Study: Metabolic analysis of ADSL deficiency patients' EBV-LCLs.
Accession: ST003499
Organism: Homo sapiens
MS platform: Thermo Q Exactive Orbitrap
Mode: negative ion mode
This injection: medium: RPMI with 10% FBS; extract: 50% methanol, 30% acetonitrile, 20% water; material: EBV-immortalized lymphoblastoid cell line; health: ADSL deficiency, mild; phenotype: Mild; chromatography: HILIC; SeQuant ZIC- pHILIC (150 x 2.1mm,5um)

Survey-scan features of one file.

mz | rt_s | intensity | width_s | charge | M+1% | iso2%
115.040 | 1208 | 3.9e5 | 9 | - | - | -
74.994 | 1208 | 1.9e5 | 157 | - | - | -
85.030 | 1209 | 2.6e5 | 20 | - | - | -
122.994 | 1209 | 6.2e4 | 23 | - | - | -
80.917 | 1210 | 2.4e5 | 140 | - | - | -
125.900 | 1210 | 9.4e4 | 22 | - | - | -
91.040 | 1211 | 3.3e5 | 143 | - | - | -
196.936 | 1214 | 8.3e4 | 161 | - | - | -
114.938 | 1214 | 8.2e4 | 9 | - | - | -
102.056 | 1215 | 5.6e5 | 5 | - | - | -
152.927 | 1215 | 4.7e4 | 122 | - | - | -
129.092 | 1217 | 4.7e5 | 18 | - | - | -
85.030 | 1217 | 2.8e5 | 17 | - | - | -
164.939 | 1217 | 5.1e4 | 117 | - | - | -
256.891 | 1218 | 5.4e4 | 100 | - | - | -
134.961 | 1220 | 2.6e5 | 167 | - | - | -
194.952 | 1220 | 5.3e4 | 128 | - | - | -
115.040 | 1223 | 3.9e5 | 13 | - | - | -
125.900 | 1223 | 1.1e5 | 15 | - | - | -
114.938 | 1224 | 9.4e4 | 13 | - | - | -
172.970 | 1227 | 1.2e5 | 152 | - | - | -
222.915 | 1228 | 3.2e5 | 181 | - | - | -
191.056 | 1228 | 7.1e4 | 63 | - | - | -
168.961 | 1229 | 4.9e4 | 102 | - | - | -
115.040 | 1231 | 3.9e5 | 14 | - | - | -
288.887 | 1231 | 9.2e4 | 156 | - | - | -
147.030 | 1232 | 1.5e5 | 60 | - | - | -
102.056 | 1233 | 5.9e5 | 21 | - | - | -
175.061 | 1233 | 1.5e5 | 54 | - | - | -
125.900 | 1233 | 1.1e5 | 12 | - | - | -
200.958 | 1234 | 7.9e4 | 167 | - | - | -
129.092 | 1236 | 4.7e5 | 6 | - | - | -
180.958 | 1236 | 8.6e4 | 156 | - | - | -
246.930 | 1236 | 7.1e4 | 168 | - | - | -
266.929 | 1236 | 6.0e4 | 145 | - | - | -
308.883 | 1236 | 5.6e4 | 126 | - | - | -
114.938 | 1237 | 9.4e4 | 12 | - | - | -
120.972 | 1241 | 3.1e5 | 144 | - | - | -
125.900 | 1242 | 1.2e5 | 15 | - | - | -
191.020 | 1243 | 2.1e5 | 153 | - | - | -
129.092 | 1245 | 4.7e5 | 11 | - | - | -
220.083 | 1245 | 4.7e4 | 29 | - | - | -
133.014 | 1247 | 5.6e4 | 130 | - | - | -
262.145 | 1247 | 5.1e4 | 61 | - | - | -
118.927 | 1247 | 4.7e4 | 15 | - | - | -
123.947 | 1250 | 1.7e5 | 11 | - | - | -
114.938 | 1250 | 8.4e4 | 11 | - | - | -
94.964 | 1250 | 7.2e4 | 161 | - | - | -
114.938 | 1254 | 8.9e4 | 9 | - | - | -
129.092 | 1256 | 4.5e5 | 11 | - | - | -
255.901 | 1256 | 5.1e4 | 59 | - | - | -
125.900 | 1257 | 1.1e5 | 15 | - | - | -
200.986 | 1260 | 6.2e4 | 186 | - | - | -
91.040 | 1263 | 3.2e5 | 15 | - | - | -
80.917 | 1264 | 3.0e5 | 9 | - | - | -
115.040 | 1266 | 3.7e5 | 15 | - | - | -
114.938 | 1266 | 7.0e4 | 18 | - | - | -
102.056 | 1268 | 6.0e5 | 11 | - | - | -
190.016 | 1268 | 6.9e4 | 11 | - | - | -
85.030 | 1269 | 3.0e5 | 55 | - | - | -
78.919 | 1270 | 3.2e5 | 20 | - | - | -
142.917 | 1270 | 2.4e5 | 71 | - | - | -
125.900 | 1270 | 1.3e5 | 17 | - | - | -
95.980 | 1271 | 2.9e5 | 181 | - | - | -
235.122 | 1271 | 5.1e4 | 33 | - | - | -
143.916 | 1273 | 4.4e5 | 6 | - | - | -
123.946 | 1273 | 1.1e5 | 5 | - | - | -
129.092 | 1274 | 4.9e5 | 17 | - | - | -
78.919 | 1275 | 3.4e5 | 18 | - | - | -
80.917 | 1277 | 3.6e5 | 13 | - | - | -
102.056 | 1280 | 6.0e5 | 13 | - | - | -
80.917 | 1282 | 3.7e5 | 5 | - | - | -
125.900 | 1282 | 1.5e5 | 13 | - | - | -
264.909 | 1283 | 7.9e4 | 134 | - | - | -
219.143 | 1283 | 4.8e4 | 28 | - | - | -
73.030 | 1287 | 3.6e5 | 97 | - | - | -
125.900 | 1287 | 1.7e5 | 5 | - | - | -
129.092 | 1288 | 5.3e5 | 17 | - | - | -
195.906 | 1288 | 3.2e5 | 5 | - | - | -
117.929 | 1288 | 2.0e5 | 5 | - | - | -
99.926 | 1288 | 1.6e5 | 6 | - | - | -
272.884 | 1288 | 1.5e5 | 6 | - | - | -
192.911 | 1288 | 1.0e5 | 6 | - | - | -
123.947 | 1288 | 9.5e4 | 6 | - | - | -
114.934 | 1288 | 9.0e4 | 6 | - | - | -
196.903 | 1288 | 6.7e4 | 14 | - | - | -
115.040 | 1289 | 3.8e5 | 8 | - | - | -
80.917 | 1289 | 3.6e5 | 9 | - | - | -
98.025 | 1292 | 3.6e5 | 108 | - | - | -
330.881 | 1293 | 5.1e4 | 22 | - | - | -
102.056 | 1294 | 5.9e5 | 13 | - | - | -
85.030 | 1294 | 3.0e5 | 25 | - | - | -
226.761 | 1294 | 8.3e4 | 26 | - | - | -
134.865 | 1294 | 4.9e4 | 22 | - | - | -
125.900 | 1296 | 1.8e5 | 20 | - | - | -
107.934 | 1297 | 4.5e5 | 48 | - | - | -
102.056 | 1300 | 6.5e5 | 9 | - | - | -
370.873 | 1302 | 5.6e4 | 120 | - | - | -
115.040 | 1306 | 4.1e5 | 36 | - | - | -
337.907 | 1306 | 7.7e4 | 33 | - | - | -
73.030 | 1308 | 3.8e5 | 23 | - | - | -
102.056 | 1310 | 6.4e5 | 10 | - | - | -
78.919 | 1315 | 3.0e5 | 10 | - | - | -
114.936 | 1317 | 8.7e4 | 66 | - | - | -
85.030 | 1320 | 2.8e5 | 12 | - | - | -
102.056 | 1322 | 5.6e5 | 9 | - | - | -
114.934 | 1322 | 6.8e4 | 10 | - | - | -
118.918 | 1322 | 5.2e4 | 6 | - | - | -
129.092 | 1324 | 6.0e5 | 27 | - | - | -
219.184 | 1324 | 8.3e4 | 28 | - | - | -
78.919 | 1325 | 2.6e5 | 8 | - | - | -
125.900 | 1325 | 1.9e5 | 22 | - | - | -
364.874 | 1325 | 8.8e4 | 31 | - | - | -
80.012 | 1326 | 3.6e5 | 162 | - | - | -
80.917 | 1326 | 3.3e5 | 18 | - | - | -
78.919 | 1330 | 2.9e5 | 6 | - | - | -
417.857 | 1330 | 5.7e4 | 31 | - | - | -
272.884 | 1333 | 8.3e4 | 8 | - | - | -
125.900 | 1335 | 1.7e5 | 14 | - | - | -
107.934 | 1336 | 4.2e5 | 15 | - | - | -
76.970 | 1336 | 1.7e5 | 85 | - | - | -
80.012 | 1339 | 3.4e5 | 47 | - | - | -
80.917 | 1340 | 3.1e5 | 14 | - | - | -
219.187 | 1341 | 1.0e5 | 249 | - | - | -
129.092 | 1343 | 5.6e5 | 15 | - | - | -
78.919 | 1343 | 2.9e5 | 29 | - | - | -
198.865 | 1343 | 6.2e4 | 60 | - | - | -
219.144 | 1344 | 6.0e4 | 14 | - | - | -
94.993 | 1345 | 2.7e5 | 43 | - | - | -
80.965 | 1348 | 2.9e5 | 434 | - | - | -
143.916 | 1349 | 3.5e5 | 5 | - | - | -
195.906 | 1349 | 2.4e5 | 5 | - | - | -
117.929 | 1349 | 2.2e5 | 5 | - | - | -
272.884 | 1349 | 9.2e4 | 5 | - | - | -
114.936 | 1349 | 8.1e4 | 14 | - | - | -
99.926 | 1349 | 6.5e4 | 11 | - | - | -
125.900 | 1350 | 1.9e5 | 15 | - | - | -
115.040 | 1352 | 4.0e5 | 29 | - | - | -
102.056 | 1354 | 5.6e5 | 11 | - | - | -
98.025 | 1355 | 3.4e5 | 10 | - | - | -
125.900 | 1355 | 1.8e5 | 9 | - | - | -
258.910 | 1358 | 5.0e4 | 40 | - | - | -
129.092 | 1360 | 5.6e5 | 10 | - | - | -
219.207 | 1360 | 5.4e4 | 18 | - | - | -
73.030 | 1363 | 4.2e5 | 61 | - | - | -
115.040 | 1363 | 3.8e5 | 13 | 1 | 9 | -
80.917 | 1363 | 3.0e5 | 17 | - | - | -
125.900 | 1363 | 2.1e5 | 9 | - | - | -
397.860 | 1363 | 7.1e4 | 128 | - | - | -
102.056 | 1364 | 6.4e5 | 11 | - | - | -
129.092 | 1366 | 5.6e5 | 10 | - | - | -
107.934 | 1371 | 4.2e5 | 10 | - | - | -
102.056 | 1372 | 6.1e5 | 6 | 1 | 6 | -
95.980 | 1373 | 2.7e5 | 22 | - | - | -
78.919 | 1373 | 2.6e5 | 31 | - | - | -
90.971 | 1375 | 7.0e5 | 23 | - | - | -
217.836 | 1375 | 4.7e4 | 93 | - | - | -
129.092 | 1376 | 5.4e5 | 5 | - | - | -
73.030 | 1376 | 3.8e5 | 6 | - | - | -
125.900 | 1376 | 1.9e5 | 13 | - | - | -
80.917 | 1377 | 2.6e5 | 10 | - | - | -
219.186 | 1380 | 1.1e5 | 73 | - | - | -
102.056 | 1381 | 5.7e5 | 13 | - | - | -
125.900 | 1381 | 1.8e5 | 9 | - | - | -
80.012 | 1382 | 3.6e5 | 24 | - | - | -
219.210 | 1382 | 4.8e4 | 34 | - | - | -
107.934 | 1383 | 3.9e5 | 17 | - | - | -
125.900 | 1386 | 1.9e5 | 9 | - | - | -
114.936 | 1386 | 7.9e4 | 29 | - | - | -
80.917 | 1387 | 2.9e5 | 15 | - | - | -
219.140 | 1389 | 5.1e4 | 20 | - | - | -
98.025 | 1392 | 3.9e5 | 17 | - | - | -
115.040 | 1398 | 4.1e5 | 23 | - | - | -
129.092 | 1399 | 6.1e5 | 27 | - | - | -
73.030 | 1400 | 4.3e5 | 23 | - | - | -
78.919 | 1401 | 2.3e5 | 28 | - | - | -
125.900 | 1401 | 1.8e5 | 11 | - | - | -
107.934 | 1403 | 4.2e5 | 27 | - | - | -
73.030 | 1404 | 4.3e5 | 18 | - | - | -
114.936 | 1405 | 1.1e5 | 10 | - | - | -
219.167 | 1405 | 1.0e5 | 19 | - | - | -
80.012 | 1406 | 3.4e5 | 5 | - | - | -
142.051 | 1406 | 1.3e5 | 66 | - | - | -
80.917 | 1408 | 2.6e5 | 39 | - | - | -
125.900 | 1408 | 2.1e5 | 14 | - | - | -
219.144 | 1409 | 6.0e4 | 47 | - | - | -
195.906 | 1410 | 3.5e5 | 5 | - | - | -
117.929 | 1410 | 2.2e5 | 5 | - | - | -
272.884 | 1410 | 2.1e5 | 9 | - | - | -
143.916 | 1410 | 2.0e5 | 5 | - | - | -
102.056 | 1411 | 5.7e5 | 37 | - | - | -
80.965 | 1411 | 2.8e5 | 47 | - | - | -
76.970 | 1411 | 2.0e5 | 66 | - | - | -
80.012 | 1413 | 3.4e5 | 6 | - | - | -
114.936 | 1417 | 7.7e4 | 18 | - | - | -
144.975 | 1418 | 6.3e5 | 14 | - | - | -
90.971 | 1418 | 5.5e5 | 48 | - | - | -
98.025 | 1419 | 4.0e5 | 52 | - | - | -
80.012 | 1419 | 3.5e5 | 8 | - | - | -
129.092 | 1424 | 5.8e5 | 29 | - | - | -
73.030 | 1424 | 4.2e5 | 9 | - | - | -
80.012 | 1424 | 3.5e5 | 11 | - | - | -
125.900 | 1424 | 1.7e5 | 11 | - | - | -
114.936 | 1425 | 7.6e4 | 17 | - | - | -
107.934 | 1427 | 4.2e5 | 30 | - | - | -
125.900 | 1427 | 2.1e5 | 20 | - | - | -
73.030 | 1432 | 4.3e5 | 13 | 1 | 5 | -
115.040 | 1434 | 4.0e5 | 33 | - | - | -
78.919 | 1434 | 2.3e5 | 47 | - | - | -
115.040 | 1438 | 3.9e5 | 5 | - | - | -
95.980 | 1439 | 2.6e5 | 62 | - | - | -
80.012 | 1441 | 3.7e5 | 14 | - | - | -
219.167 | 1441 | 9.4e4 | 9 | - | - | -
129.092 | 1442 | 6.0e5 | 10 | - | - | -
73.030 | 1443 | 4.1e5 | 13 | 1 | 7 | -
219.210 | 1443 | 4.8e4 | 55 | - | - | -
115.040 | 1444 | 4.0e5 | 6 | - | - | -
125.900 | 1448 | 1.8e5 | 9 | - | - | -
89.025 | 1450 | 7.0e5 | 5 | - | - | -
80.965 | 1451 | 2.8e5 | 50 | - | - | -
115.040 | 1452 | 3.8e5 | 10 | - | - | -
85.030 | 1452 | 3.1e5 | 72 | - | - | -
102.056 | 1455 | 5.4e5 | 22 | - | - | -
125.900 | 1455 | 1.7e5 | 6 | - | - | -
129.092 | 1458 | 6.1e5 | 29 | - | - | -
80.917 | 1460 | 2.3e5 | 27 | - | - | -
125.900 | 1460 | 1.8e5 | 14 | - | - | -
115.040 | 1461 | 3.8e5 | 5 | - | - | -
102.056 | 1464 | 5.3e5 | 11 | - | - | -
80.012 | 1464 | 3.8e5 | 18 | - | - | -
98.025 | 1469 | 3.8e5 | 23 | - | - | -
80.917 | 1469 | 2.3e5 | 14 | - | - | -
102.056 | 1470 | 5.0e5 | 22 | - | - | -
73.030 | 1470 | 4.4e5 | 19 | - | - | -
85.030 | 1470 | 3.1e5 | 17 | - | - | -
125.900 | 1470 | 2.3e5 | 16 | - | - | -
122.994 | 1470 | 5.1e4 | 16 | - | - | -
219.187 | 1471 | 1.1e5 | 62 | - | - | -
95.980 | 1474 | 2.8e5 | 22 | - | - | -
98.025 | 1475 | 3.7e5 | 6 | - | - | -
107.934 | 1480 | 3.7e5 | 50 | - | - | -
80.012 | 1480 | 3.7e5 | 15 | - | - | -
98.025 | 1484 | 3.9e5 | 10 | - | - | -
78.919 | 1486 | 2.3e5 | 13 | - | - | -
80.917 | 1488 | 2.5e5 | 10 | - | - | -
115.040 | 1493 | 3.9e5 | 18 | - | - | -
98.025 | 1493 | 3.8e5 | 5 | - | - | -
76.970 | 1493 | 1.9e5 | 74 | - | - | -
